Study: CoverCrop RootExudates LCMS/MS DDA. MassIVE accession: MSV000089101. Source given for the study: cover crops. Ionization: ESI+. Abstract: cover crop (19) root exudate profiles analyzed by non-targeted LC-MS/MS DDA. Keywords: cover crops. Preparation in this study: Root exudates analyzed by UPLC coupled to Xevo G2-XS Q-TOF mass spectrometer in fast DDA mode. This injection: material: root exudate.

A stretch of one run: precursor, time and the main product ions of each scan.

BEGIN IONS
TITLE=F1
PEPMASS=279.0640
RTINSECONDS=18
173.0562 2
201.0478 100
202.0449 3
202.0541 10
END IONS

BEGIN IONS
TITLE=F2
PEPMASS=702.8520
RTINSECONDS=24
158.9743 5
226.9519 100
294.9301 4
294.9417 9
341.1978 3
362.9283 65
363.9312 9
384.8579 3
430.4794 3
430.9167 50
498.8921 7
498.9085 3
542.7989 5
566.8727 4
566.9091 4
572.8743 3
588.7971 4
634.8746 3
END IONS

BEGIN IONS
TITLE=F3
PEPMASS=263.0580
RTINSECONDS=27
56.0480 3
73.0293 4
73.0348 10
74.0645 5
84.0423 3
98.0581 3
98.9268 3
102.0546 13
107.0816 3
130.0507 100
130.0593 21
151.9726 3
170.0871 3
171.0529 3
177.1070 3
188.0086 3
198.9288 11
198.9439 5
199.9339 3
226.9240 4
226.9348 6
246.0928 3
END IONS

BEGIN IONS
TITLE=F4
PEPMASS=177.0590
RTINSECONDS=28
54.0335 6
56.0497 18
57.0447 5
72.0460 100
74.0344 8
77.0534 5
85.0390 7
89.9378 6
91.0527 21
91.0592 32
93.0600 5
94.0648 6
98.0610 10
98.9616 11
108.0605 5
118.0467 17
118.0538 10
119.0512 14
121.0434 7
133.0169 5
148.0701 5
150.0969 5
END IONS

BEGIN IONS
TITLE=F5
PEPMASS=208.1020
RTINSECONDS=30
71.0161 6
83.0890 5
84.9606 100
85.9616 7
96.0887 14
101.0265 15
102.9389 5
107.0480 49
107.0562 11
108.0539 6
120.9549 7
121.0647 7
122.8807 5
124.0973 7
133.0958 10
136.0871 6
138.9571 6
148.9471 6
149.0597 25
151.0686 11
158.9681 5
END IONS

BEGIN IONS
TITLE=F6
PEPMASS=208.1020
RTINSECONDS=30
84.9564 19
84.9628 100
98.9400 6
103.0552 5
107.0527 19
107.0583 5
108.0547 5
116.9943 5
120.0870 6
120.9470 4
120.9596 15
122.9536 5
135.0055 6
149.0625 6
162.0779 5
179.0833 5
END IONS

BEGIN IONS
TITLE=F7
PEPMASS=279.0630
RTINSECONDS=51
173.0529 4
201.0471 100
202.0521 12
END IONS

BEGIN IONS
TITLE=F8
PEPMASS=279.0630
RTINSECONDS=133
173.0505 6
201.0466 100
201.0671 5
202.0495 13
END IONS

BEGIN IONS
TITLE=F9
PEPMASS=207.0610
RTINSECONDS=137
84.9185 3
84.9598 100
84.9644 31
102.9658 3
107.0461 6
107.0528 12
120.9519 6
124.0856 3
124.9493 3
138.9637 4
139.0602 3
148.9464 3
149.0303 3
149.0574 3
165.9148 5
END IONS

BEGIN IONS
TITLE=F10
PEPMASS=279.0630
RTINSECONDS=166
144.9058 2
173.0550 2
201.0462 100
202.0540 13
END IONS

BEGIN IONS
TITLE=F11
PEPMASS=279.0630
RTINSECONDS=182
173.0508 4
173.0610 3
201.0471 100
202.0500 9
END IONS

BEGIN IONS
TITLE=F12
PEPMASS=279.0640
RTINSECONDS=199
173.0556 3
201.0466 100
201.0566 21
202.0421 4
202.0496 7
END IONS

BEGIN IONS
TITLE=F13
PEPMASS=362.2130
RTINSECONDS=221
83.0930 70
222.9191 45
256.8780 43
280.0350 38
284.0920 38
298.9008 100
305.0138 53
END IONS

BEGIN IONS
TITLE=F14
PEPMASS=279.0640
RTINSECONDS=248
173.0535 6
201.0471 100
202.0523 6
END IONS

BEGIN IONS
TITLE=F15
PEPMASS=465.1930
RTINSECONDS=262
236.9686 67
237.9621 89
251.1005 100
275.9177 70
279.0189 100
300.0342 74
307.9478 85
347.9916 67
348.9363 67
365.1465 70
365.8037 67
END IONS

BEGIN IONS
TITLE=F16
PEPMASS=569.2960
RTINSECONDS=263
269.0227 62
311.0740 83
353.0081 100
395.8475 86
425.0117 62
495.8231 66
496.0859 62
END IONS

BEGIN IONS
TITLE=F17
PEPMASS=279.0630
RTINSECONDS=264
173.0527 4
201.0468 100
202.0449 4
202.0563 10
END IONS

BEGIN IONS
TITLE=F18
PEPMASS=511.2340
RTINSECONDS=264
235.0097 22
279.0869 16
327.0204 15
331.1780 17
437.0461 16
470.0636 13
470.9600 13
494.2460 22
511.2391 100
END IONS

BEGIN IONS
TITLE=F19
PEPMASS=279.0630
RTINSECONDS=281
171.0355 3
173.0486 2
201.0456 100
201.0536 35
202.0502 12
END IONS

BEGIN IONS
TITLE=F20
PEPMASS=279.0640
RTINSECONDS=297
173.0510 4
201.0461 100
202.0490 11
202.0589 3
END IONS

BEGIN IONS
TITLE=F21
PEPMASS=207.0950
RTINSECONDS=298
83.0602 2
83.0647 2
84.9591 100
84.9640 45
106.9785 2
120.9584 4
124.0868 11
124.1023 2
148.0850 6
165.1091 2
END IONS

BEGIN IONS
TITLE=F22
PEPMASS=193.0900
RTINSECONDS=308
67.0240 5
69.0320 5
69.9399 6
83.9479 8
103.0558 5
107.0517 100
111.0077 12
112.0143 7
116.0569 6
120.0597 6
134.9921 5
135.0422 22
135.0492 16
138.0703 10
147.0736 6
152.1490 13
END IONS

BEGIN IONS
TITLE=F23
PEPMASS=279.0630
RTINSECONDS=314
173.0585 4
201.0470 100
202.0519 14
END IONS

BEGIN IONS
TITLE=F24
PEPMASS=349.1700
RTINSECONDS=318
159.0045 57
176.9598 45
192.0330 43
197.9587 74
207.1024 43
220.8762 43
221.1195 43
223.1122 100
229.8363 67
235.1279 45
238.8804 81
261.9941 45
291.1344 71
292.1676 74
308.1743 60
331.1868 60
END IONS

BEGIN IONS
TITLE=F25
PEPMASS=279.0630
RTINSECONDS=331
173.0475 2
173.0552 3
201.0462 100
202.0474 10
END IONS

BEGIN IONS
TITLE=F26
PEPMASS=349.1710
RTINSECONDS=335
112.1146 36
193.1023 30
209.1180 52
234.1687 32
235.1361 39
245.0787 32
267.1066 41
287.1249 47
291.1535 73
291.1643 45
292.1588 34
309.1014 32
331.1961 36
332.2158 34
349.1732 100
END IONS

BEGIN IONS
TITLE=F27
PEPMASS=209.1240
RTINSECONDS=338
78.0412 6
79.0579 11
84.9624 100
85.0679 10
85.9650 6
91.0566 22
97.9737 6
98.9714 6
103.0600 12
120.9610 11
121.0856 7
122.9501 15
133.0313 8
133.1143 16
135.0756 6
135.0811 8
151.0716 7
151.1097 9
158.1163 16
166.0825 7
168.9576 7
196.0942 10
END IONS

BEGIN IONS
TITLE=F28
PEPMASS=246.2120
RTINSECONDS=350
70.0604 26
70.0670 14
71.0869 6
79.0550 9
85.0968 8
88.0776 77
102.0852 9
102.0926 34
102.0995 22
106.0877 100
107.0858 5
124.0162 6
124.0652 5
124.0839 22
124.0929 11
141.9106 4
148.0923 5
165.1162 5
184.1981 5
202.2158 17
207.1066 4
228.2312 94
END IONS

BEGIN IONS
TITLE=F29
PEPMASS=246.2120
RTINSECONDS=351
58.0607 6
70.0658 59
88.0747 100
102.0919 33
106.0872 96
107.0531 4
124.0842 13
124.0916 28
140.9156 9
146.0094 4
149.0843 4
179.0415 5
184.2082 7
184.2181 5
185.2128 4
200.2070 6
202.2264 20
203.2294 4
211.9145 4
228.2318 73
229.2339 6
244.2366 5
END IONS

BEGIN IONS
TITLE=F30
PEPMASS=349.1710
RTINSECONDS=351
105.0700 36
114.0894 34
128.9598 31
139.0717 31
161.1203 34
163.0800 80
186.0878 51
200.0569 36
205.0941 54
207.1055 56
208.0534 34
222.0281 34
224.0981 32
227.0716 31
249.0831 39
249.1025 42
263.1290 66
266.8980 100
267.1074 61
313.0190 41
331.1879 68
335.2108 51
END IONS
